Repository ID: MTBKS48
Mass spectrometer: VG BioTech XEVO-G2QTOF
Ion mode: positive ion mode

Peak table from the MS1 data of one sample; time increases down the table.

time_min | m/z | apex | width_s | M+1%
5.24 | 191.143 | 4.2e2 | 4 | -
5.25 | 112.017 | 3.9e2 | 0 | -
5.25 | 209.157 | 3.6e2 | 1 | -
5.25 | 323.259 | 3.6e2 | 1 | -
5.25 | 369.118 | 4.3e2 | 1 | -
5.25 | 110.020 | 5.4e2 | 3 | -
5.26 | 154.990 | 5.8e2 | 4 | -
5.26 | 191.145 | 4.6e2 | 1 | -
5.26 | 128.952 | 5.6e2 | 3 | -
5.27 | 182.987 | 6.0e2 | 3 | -
5.27 | 559.151 | 3.6e2 | 1 | -
5.28 | 154.990 | 6.6e2 | 2 | -
5.28 | 191.141 | 4.2e2 | 1 | -
5.28 | 208.070 | 6.9e2 | 2 | -
5.29 | 369.117 | 9.7e2 | 2 | -
5.29 | 433.112 | 3.8e2 | 2 | -
5.29 | 592.188 | 3.4e2 | 1 | -
5.30 | 252.108 | 4.0e2 | 1 | -
5.31 | 191.143 | 4.6e2 | 2 | -
5.32 | 398.166 | 6.3e2 | 3 | -
5.32 | 451.079 | 4.2e2 | 1 | -
5.32 | 218.100 | 3.5e2 | 1 | -
5.32 | 182.987 | 4.9e2 | 3 | -
5.33 | 138.128 | 9.7e2 | 3 | -
5.33 | 252.109 | 5.9e2 | 3 | -
5.33 | 237.119 | 4.9e2 | 1 | -
5.33 | 130.966 | 7.0e2 | 2 | -
5.33 | 202.128 | 5.5e2 | 2 | -
5.34 | 202.125 | 6.1e2 | 1 | -
5.34 | 451.083 | 3.5e2 | 1 | -
5.34 | 218.103 | 5.9e2 | 1 | -
5.35 | 576.183 | 9.3e2 | 2 | -
5.35 | 323.262 | 4.3e2 | 1 | -
5.38 | 323.259 | 4.2e2 | 1 | -
5.38 | 576.176 | 5.8e2 | 2 | -
5.39 | 544.205 | 3.8e2 | 1 | 55
5.40 | 169.981 | 5.6e2 | 1 | -
5.40 | 171.993 | 4.2e2 | 2 | -
5.40 | 111.018 | 3.6e2 | 1 | -
5.40 | 179.106 | 6.1e2 | 1 | -
5.40 | 210.157 | 3.4e2 | 0 | -
5.40 | 335.060 | 5.5e2 | 3 | -
5.40 | 133.100 | 6.1e2 | 1 | -
5.40 | 182.984 | 4.7e2 | 1 | -
5.41 | 186.958 | 9.1e2 | 1 | -
5.41 | 189.093 | 4.8e2 | 3 | -
5.42 | 163.112 | 6.6e2 | 2 | -
5.42 | 130.964 | 5.0e2 | 1 | -
5.42 | 209.158 | 5.0e2 | 1 | -
5.43 | 179.106 | 1.0e3 | 3 | -
5.43 | 526.203 | 4.7e2 | 1 | -
5.43 | 192.146 | 1.0e3 | 3 | -
5.43 | 379.080 | 3.4e2 | 1 | -
5.44 | 169.979 | 6.3e2 | 1 | -
5.44 | 189.088 | 4.0e2 | 1 | -
5.44 | 581.163 | 5.9e2 | 3 | -
5.44 | 403.180 | 5.4e2 | 1 | -
5.44 | 133.101 | 8.8e2 | 3 | -
5.45 | 403.174 | 6.4e2 | 1 | -
5.45 | 137.095 | 3.7e2 | 1 | -
5.45 | 597.117 | 3.5e2 | 1 | -
5.45 | 507.186 | 4.2e2 | 3 | -
5.45 | 421.174 | 3.7e2 | 0 | -
5.46 | 421.195 | 5.2e2 | 1 | 28
5.46 | 130.964 | 4.8e2 | 2 | -
5.46 | 596.118 | 4.3e2 | 3 | -
5.46 | 169.979 | 7.7e2 | 2 | -
5.46 | 171.991 | 4.2e2 | 0 | -
5.46 | 182.985 | 5.9e2 | 6 | -
5.47 | 421.187 | 4.7e2 | 1 | -
5.48 | 171.993 | 4.5e2 | 3 | -
5.49 | 128.953 | 5.7e2 | 1 | -
5.49 | 191.142 | 5.3e2 | 1 | -
5.49 | 110.018 | 4.0e2 | 1 | -
5.50 | 328.209 | 3.5e2 | 2 | -
5.50 | 110.024 | 4.0e2 | 1 | -
5.50 | 111.020 | 9.9e2 | 1 | -
5.50 | 328.214 | 3.7e2 | 1 | -
5.51 | 169.976 | 8.2e2 | 5 | -
5.52 | 169.979 | 6.9e2 | 1 | -
5.52 | 182.982 | 4.0e2 | 1 | -
5.53 | 171.996 | 3.9e2 | 1 | -
5.55 | 112.019 | 3.6e2 | 1 | -
5.56 | 169.977 | 7.7e2 | 2 | 14
5.56 | 171.993 | 3.5e2 | 2 | -
5.56 | 184.986 | 4.3e2 | 2 | -
5.56 | 154.988 | 3.6e2 | 1 | -
5.57 | 112.019 | 6.0e2 | 1 | -
5.57 | 110.020 | 6.0e2 | 2 | -
5.58 | 130.050 | 3.8e2 | 1 | -
5.58 | 182.988 | 4.6e2 | 1 | -
5.58 | 154.986 | 3.9e2 | 1 | -
5.60 | 154.991 | 4.9e2 | 3 | -
5.61 | 169.975 | 6.2e2 | 1 | -
5.61 | 110.023 | 4.8e2 | 1 | -
5.62 | 169.978 | 7.6e2 | 4 | -
5.62 | 112.019 | 3.5e2 | 1 | -
5.62 | 182.984 | 5.9e2 | 3 | -
5.62 | 191.144 | 6.0e2 | 2 | -
5.64 | 191.147 | 3.7e2 | 2 | -
5.64 | 179.107 | 4.5e2 | 2 | -
5.64 | 112.017 | 3.7e2 | 1 | -
5.65 | 182.990 | 3.4e2 | 1 | -
5.65 | 191.142 | 3.9e2 | 2 | -
5.66 | 191.141 | 4.6e2 | 1 | -
5.66 | 130.971 | 3.6e2 | 2 | -
5.67 | 182.982 | 4.4e2 | 1 | -
5.68 | 154.991 | 5.6e2 | 5 | -
5.69 | 169.977 | 7.8e2 | 3 | 11
5.70 | 169.977 | 8.1e2 | 12 | -
5.71 | 128.949 | 5.3e2 | 1 | -
5.71 | 181.121 | 7.9e2 | 1 | -
5.71 | 182.986 | 6.2e2 | 0 | -
5.72 | 111.023 | 4.4e2 | 2 | -
5.74 | 171.992 | 4.1e2 | 2 | -
5.75 | 130.970 | 3.4e2 | 2 | -
5.75 | 206.067 | 3.6e2 | 1 | -
5.78 | 139.989 | 3.5e2 | 1 | -
5.79 | 112.018 | 4.7e2 | 1 | -
5.80 | 186.954 | 6.0e2 | 1 | -
5.80 | 110.018 | 4.5e2 | 3 | -
5.81 | 111.018 | 5.9e2 | 2 | -
5.81 | 154.988 | 4.7e2 | 1 | -
5.84 | 130.966 | 8.6e2 | 1 | -
5.85 | 141.958 | 3.7e2 | 2 | -
5.86 | 154.991 | 5.4e2 | 4 | -
5.87 | 233.193 | 6.8e2 | 1 | -
5.88 | 128.951 | 6.5e2 | 4 | -
5.88 | 171.993 | 3.8e2 | 4 | -
5.89 | 233.190 | 4.3e2 | 1 | -
5.89 | 110.020 | 7.1e2 | 4 | -
5.89 | 182.985 | 6.8e2 | 2 | -
5.91 | 111.021 | 6.2e2 | 1 | -
5.96 | 182.984 | 4.8e2 | 3 | -
5.96 | 130.967 | 5.9e2 | 3 | -
5.97 | 219.177 | 5.1e2 | 2 | -
5.97 | 141.959 | 3.8e2 | 1 | -
5.98 | 219.169 | 3.7e2 | 1 | -
5.98 | 154.990 | 6.3e2 | 6 | -
5.99 | 111.020 | 8.8e2 | 3 | -
5.99 | 219.174 | 4.6e2 | 1 | -
5.99 | 112.018 | 4.5e2 | 1 | -
5.99 | 182.990 | 3.8e2 | 1 | -
6.00 | 339.217 | 5.0e2 | 2 | -
6.01 | 321.205 | 5.6e2 | 2 | 27
6.02 | 600.285 | 4.0e2 | 1 | -
6.02 | 321.203 | 5.5e2 | 1 | 28
6.02 | 321.210 | 3.5e2 | 1 | -
6.02 | 161.072 | 4.6e2 | 1 | -
6.03 | 182.985 | 4.9e2 | 5 | -
6.04 | 89.507 | 3.6e2 | 1 | -
6.04 | 600.285 | 4.2e2 | 1 | -
6.04 | 161.070 | 3.6e2 | 2 | -
6.04 | 130.963 | 4.2e2 | 1 | -
6.05 | 156.067 | 5.2e2 | 1 | -
6.06 | 139.987 | 3.5e2 | 2 | -
6.06 | 130.967 | 7.1e2 | 2 | -
6.07 | 233.192 | 5.6e2 | 1 | -
6.08 | 171.994 | 3.8e2 | 2 | -
6.08 | 112.018 | 4.5e2 | 3 | -
6.08 | 186.960 | 7.3e2 | 1 | -
6.09 | 154.992 | 4.0e2 | 1 | -
6.11 | 130.049 | 4.6e2 | 1 | -
6.12 | 139.987 | 4.0e2 | 3 | -
6.13 | 139.113 | 4.4e2 | 2 | -
6.13 | 139.110 | 3.5e2 | 1 | -
6.14 | 199.989 | 3.8e2 | 2 | -
6.16 | 128.951 | 6.5e2 | 2 | -
6.20 | 139.989 | 3.9e2 | 1 | -
6.20 | 182.986 | 7.1e2 | 3 | -
6.20 | 128.951 | 6.2e2 | 4 | -
6.21 | 112.018 | 4.7e2 | 1 | -
6.22 | 110.020 | 8.0e2 | 3 | -
6.22 | 226.181 | 8.6e2 | 2 | -
6.23 | 182.982 | 4.1e2 | 4 | -
6.23 | 171.995 | 3.4e2 | 2 | -
6.26 | 154.990 | 6.0e2 | 3 | -
6.29 | 169.977 | 9.3e2 | 12 | -
6.29 | 130.051 | 4.0e2 | 1 | -
6.30 | 113.966 | 3.4e2 | 0 | -
6.30 | 203.125 | 3.6e2 | 1 | -
6.32 | 112.018 | 4.5e2 | 3 | -
6.32 | 169.982 | 4.5e2 | 1 | -
6.32 | 182.986 | 5.8e2 | 4 | -
6.34 | 186.956 | 9.4e2 | 13 | -
6.37 | 182.984 | 6.3e2 | 2 | -
6.37 | 139.988 | 3.8e2 | 1 | -
6.38 | 154.990 | 6.1e2 | 5 | -
6.40 | 112.018 | 4.4e2 | 1 | -
6.41 | 139.988 | 5.0e2 | 1 | -
6.41 | 171.991 | 3.7e2 | 2 | -
6.41 | 174.955 | 3.4e2 | 0 | -
6.42 | 182.985 | 5.4e2 | 4 | -
6.42 | 171.153 | 4.5e2 | 1 | -
6.42 | 171.147 | 4.7e2 | 2 | -
6.42 | 156.084 | 3.4e2 | 2 | -
6.43 | 186.953 | 6.7e2 | 1 | -
6.46 | 532.301 | 4.4e2 | 1 | -
6.46 | 154.990 | 5.6e2 | 2 | -
6.47 | 139.990 | 3.6e2 | 1 | -
6.48 | 130.968 | 5.8e2 | 1 | -
6.48 | 154.992 | 5.4e2 | 1 | -
6.49 | 130.966 | 6.5e2 | 1 | -
6.50 | 171.994 | 4.2e2 | 2 | -
6.50 | 182.984 | 5.0e2 | 1 | -
6.51 | 186.956 | 9.8e2 | 3 | -
6.51 | 128.953 | 4.9e2 | 1 | -
6.51 | 130.969 | 4.6e2 | 1 | -
6.51 | 154.989 | 4.5e2 | 1 | -
6.53 | 130.051 | 3.8e2 | 2 | -
6.54 | 128.951 | 4.8e2 | 1 | -
6.54 | 182.984 | 4.6e2 | 4 | -
6.54 | 169.977 | 7.3e2 | 6 | -
6.56 | 199.184 | 6.7e2 | 1 | -
6.58 | 154.989 | 4.5e2 | 1 | -
6.59 | 182.985 | 4.8e2 | 6 | -
6.61 | 184.983 | 3.8e2 | 1 | -
6.62 | 661.254 | 4.1e2 | 2 | -
6.63 | 130.049 | 4.0e2 | 0 | -
6.63 | 154.991 | 4.6e2 | 5 | -
6.64 | 112.018 | 5.1e2 | 2 | -
6.64 | 186.953 | 8.1e2 | 1 | 17
6.66 | 186.956 | 8.2e2 | 3 | -
6.66 | 184.986 | 3.5e2 | 1 | -
6.67 | 110.020 | 6.9e2 | 2 | -
6.69 | 186.957 | 7.7e2 | 4 | 14
6.71 | 169.979 | 4.1e2 | 1 | -
6.71 | 128.951 | 5.4e2 | 1 | -
6.71 | 130.050 | 3.7e2 | 2 | -
6.72 | 139.991 | 4.0e2 | 1 | -
6.72 | 182.984 | 5.8e2 | 8 | -
6.72 | 169.976 | 6.7e2 | 2 | -
6.74 | 154.990 | 4.6e2 | 3 | -
6.75 | 221.097 | 4.7e2 | 3 | -
6.75 | 184.074 | 3.8e2 | 3 | -
6.75 | 130.965 | 4.0e2 | 1 | -
6.76 | 171.992 | 3.5e2 | 3 | -
6.79 | 317.047 | 4.3e2 | 1 | -
6.80 | 182.987 | 5.0e2 | 1 | -
6.81 | 182.982 | 4.0e2 | 1 | -
6.81 | 317.046 | 3.8e2 | 1 | -
6.82 | 127.039 | 3.6e2 | 1 | -
6.82 | 128.952 | 4.0e2 | 2 | -
6.82 | 317.052 | 4.3e2 | 1 | -
6.83 | 186.954 | 5.8e2 | 1 | -
6.83 | 182.986 | 4.8e2 | 1 | -
6.83 | 139.987 | 5.1e2 | 1 | -
6.85 | 181.122 | 5.6e2 | 2 | -
6.86 | 110.021 | 5.1e2 | 2 | -
6.87 | 182.985 | 4.8e2 | 3 | -
6.87 | 110.018 | 5.2e2 | 1 | -
6.87 | 139.989 | 3.6e2 | 2 | -
6.87 | 184.986 | 3.6e2 | 3 | -
6.87 | 186.954 | 7.4e2 | 1 | -
6.88 | 130.966 | 6.0e2 | 1 | -
6.89 | 139.989 | 4.3e2 | 1 | -
6.89 | 349.236 | 3.9e2 | 3 | -
6.90 | 169.977 | 8.1e2 | 8 | -
6.90 | 130.050 | 3.8e2 | 2 | -
6.90 | 111.021 | 9.9e2 | 4 | -
6.93 | 186.957 | 8.8e2 | 4 | -
6.94 | 139.988 | 5.4e2 | 1 | -
6.94 | 279.094 | 3.4e2 | 1 | -
6.96 | 198.188 | 4.1e2 | 2 | -
6.96 | 228.199 | 3.5e2 | 1 | -
6.96 | 128.951 | 4.2e2 | 1 | -
6.96 | 182.983 | 3.7e2 | 1 | -
6.97 | 169.982 | 3.5e2 | 1 | -
6.97 | 169.975 | 4.7e2 | 1 | -
6.97 | 228.197 | 3.5e2 | 0 | -
6.98 | 169.977 | 5.6e2 | 3 | -
6.98 | 182.987 | 4.4e2 | 1 | -
6.98 | 184.988 | 3.8e2 | 2 | -
6.99 | 139.989 | 3.5e2 | 1 | -
6.99 | 228.194 | 5.0e2 | 1 | -
7.00 | 186.956 | 6.4e2 | 2 | -
7.00 | 169.981 | 5.4e2 | 1 | -
7.00 | 182.985 | 4.3e2 | 1 | -
7.01 | 154.991 | 4.5e2 | 2 | -
7.02 | 228.197 | 5.5e2 | 3 | -
7.02 | 112.019 | 5.5e2 | 5 | -
7.03 | 676.266 | 4.6e2 | 1 | -
7.03 | 184.988 | 4.5e2 | 0 | -
7.04 | 139.988 | 6.6e2 | 1 | -
7.05 | 676.266 | 5.8e2 | 1 | -
7.05 | 110.021 | 7.7e2 | 2 | -
7.05 | 182.985 | 4.0e2 | 1 | -
7.06 | 184.987 | 4.5e2 | 1 | -
7.06 | 235.103 | 8.3e2 | 2 | -
7.07 | 128.948 | 3.4e2 | 0 | -
7.07 | 240.235 | 4.0e2 | 1 | -
7.07 | 170.100 | 9.4e2 | 3 | -
7.08 | 182.982 | 4.6e2 | 1 | -
7.08 | 182.985 | 3.6e2 | 1 | -
7.08 | 139.988 | 5.6e2 | 1 | -
7.08 | 186.955 | 8.1e2 | 4 | -
7.09 | 235.097 | 5.5e2 | 1 | -
7.09 | 236.094 | 5.0e2 | 1 | -
7.10 | 235.102 | 4.6e2 | 1 | -
7.10 | 128.950 | 3.6e2 | 3 | -
7.11 | 186.980 | 3.4e2 | 0 | -
7.14 | 182.987 | 3.7e2 | 1 | -
7.15 | 169.977 | 7.4e2 | 3 | -
7.15 | 130.967 | 4.7e2 | 3 | -
7.16 | 186.956 | 7.8e2 | 6 | -
7.18 | 169.979 | 5.1e2 | 4 | -
7.18 | 223.068 | 6.4e2 | 1 | -
7.18 | 186.958 | 6.6e2 | 1 | -
7.18 | 130.966 | 5.0e2 | 5 | -
7.18 | 154.991 | 4.8e2 | 1 | -
7.19 | 223.064 | 9.4e2 | 2 | -
7.19 | 182.985 | 4.7e2 | 6 | -
7.20 | 139.989 | 4.6e2 | 1 | -
7.20 | 110.020 | 8.4e2 | 1 | -
7.20 | 184.987 | 4.9e2 | 2 | -
7.21 | 223.063 | 5.2e2 | 1 | -
7.22 | 186.077 | 4.4e2 | 1 | -
7.23 | 128.950 | 3.4e2 | 2 | -
7.24 | 130.050 | 3.8e2 | 2 | -
7.25 | 112.018 | 6.4e2 | 1 | -
7.27 | 154.989 | 4.5e2 | 5 | -
7.27 | 112.019 | 7.2e2 | 2 | -
7.30 | 184.986 | 3.5e2 | 2 | -
7.31 | 169.977 | 7.0e2 | 2 | -
7.32 | 184.987 | 3.6e2 | 1 | -
7.33 | 110.020 | 7.1e2 | 2 | -
7.34 | 186.956 | 8.0e2 | 1 | -
7.34 | 182.984 | 4.2e2 | 1 | -
7.35 | 154.992 | 4.0e2 | 1 | -
7.35 | 128.950 | 3.4e2 | 2 | -
7.35 | 112.019 | 5.7e2 | 3 | -
7.36 | 169.981 | 3.8e2 | 1 | -
7.36 | 130.050 | 4.1e2 | 1 | -
7.37 | 184.986 | 3.8e2 | 1 | -
7.39 | 184.986 | 4.4e2 | 1 | -
7.40 | 935.724 | 3.8e2 | 0 | -
7.40 | 130.969 | 3.6e2 | 0 | -
7.42 | 112.019 | 7.0e2 | 3 | -
7.43 | 184.985 | 4.1e2 | 1 | -
7.43 | 154.991 | 3.4e2 | 2 | -
7.44 | 184.987 | 3.9e2 | 1 | -
7.44 | 156.990 | 3.4e2 | 1 | -
7.45 | 184.983 | 4.7e2 | 1 | -
7.45 | 169.977 | 5.5e2 | 6 | -
7.46 | 186.959 | 6.2e2 | 1 | -
7.47 | 211.076 | 4.2e2 | 1 | -
7.47 | 184.987 | 3.4e2 | 2 | -
7.48 | 230.249 | 4.8e2 | 3 | -
7.49 | 130.966 | 4.5e2 | 0 | -
7.51 | 279.094 | 4.0e2 | 0 | -
7.52 | 90.508 | 3.6e2 | 1 | -
7.52 | 186.956 | 6.7e2 | 4 | -
7.54 | 182.985 | 5.3e2 | 4 | -
7.54 | 154.990 | 3.9e2 | 2 | -
7.58 | 172.171 | 9.0e2 | 4 | -
7.59 | 130.050 | 4.2e2 | 1 | -
7.59 | 154.990 | 3.8e2 | 1 | -
7.60 | 112.018 | 7.7e2 | 1 | -
7.62 | 177.055 | 7.9e2 | 1 | -
7.63 | 130.966 | 3.6e2 | 1 | -
7.63 | 182.988 | 4.0e2 | 1 | -
7.63 | 186.957 | 6.8e2 | 2 | -
7.63 | 128.950 | 3.8e2 | 1 | -
7.64 | 177.053 | 7.4e2 | 1 | -
7.65 | 169.977 | 5.1e2 | 2 | -
7.66 | 182.985 | 4.2e2 | 1 | -
7.66 | 177.057 | 4.1e2 | 1 | -
7.67 | 184.990 | 3.5e2 | 1 | -
7.69 | 184.985 | 4.7e2 | 2 | -
7.71 | 130.050 | 4.5e2 | 3 | -
7.71 | 186.954 | 3.5e2 | 1 | -
7.72 | 182.986 | 4.0e2 | 3 | -
7.72 | 110.024 | 3.6e2 | 1 | -
7.73 | 169.977 | 5.2e2 | 1 | -
7.73 | 277.185 | 3.6e2 | 2 | -
7.74 | 186.957 | 5.1e2 | 3 | -
7.75 | 182.986 | 3.7e2 | 2 | -
7.77 | 241.092 | 4.2e2 | 1 | -
7.77 | 139.988 | 6.7e2 | 8 | -
7.78 | 187.114 | 3.6e2 | 2 | -
7.78 | 241.086 | 5.6e2 | 2 | -
7.79 | 110.020 | 6.3e2 | 2 | -
7.79 | 128.951 | 3.4e2 | 3 | -
7.82 | 186.958 | 6.8e2 | 4 | -
7.82 | 130.050 | 4.1e2 | 1 | -
7.83 | 169.978 | 4.3e2 | 4 | -
7.84 | 154.992 | 4.0e2 | 2 | -
7.84 | 128.950 | 3.6e2 | 1 | -
7.85 | 279.096 | 3.4e2 | 0 | -
7.85 | 184.990 | 3.6e2 | 1 | -
7.85 | 184.986 | 4.3e2 | 4 | -
7.86 | 169.981 | 3.8e2 | 1 | -
7.87 | 112.019 | 7.1e2 | 4 | -
7.88 | 90.507 | 3.4e2 | 2 | -
7.88 | 110.020 | 6.2e2 | 4 | -
7.89 | 158.962 | 9.8e2 | 9 | 6
7.89 | 199.181 | 6.0e2 | 3 | -
7.90 | 182.986 | 4.6e2 | 4 | -
7.90 | 186.957 | 5.7e2 | 2 | -
7.91 | 284.911 | 3.5e2 | 0 | -
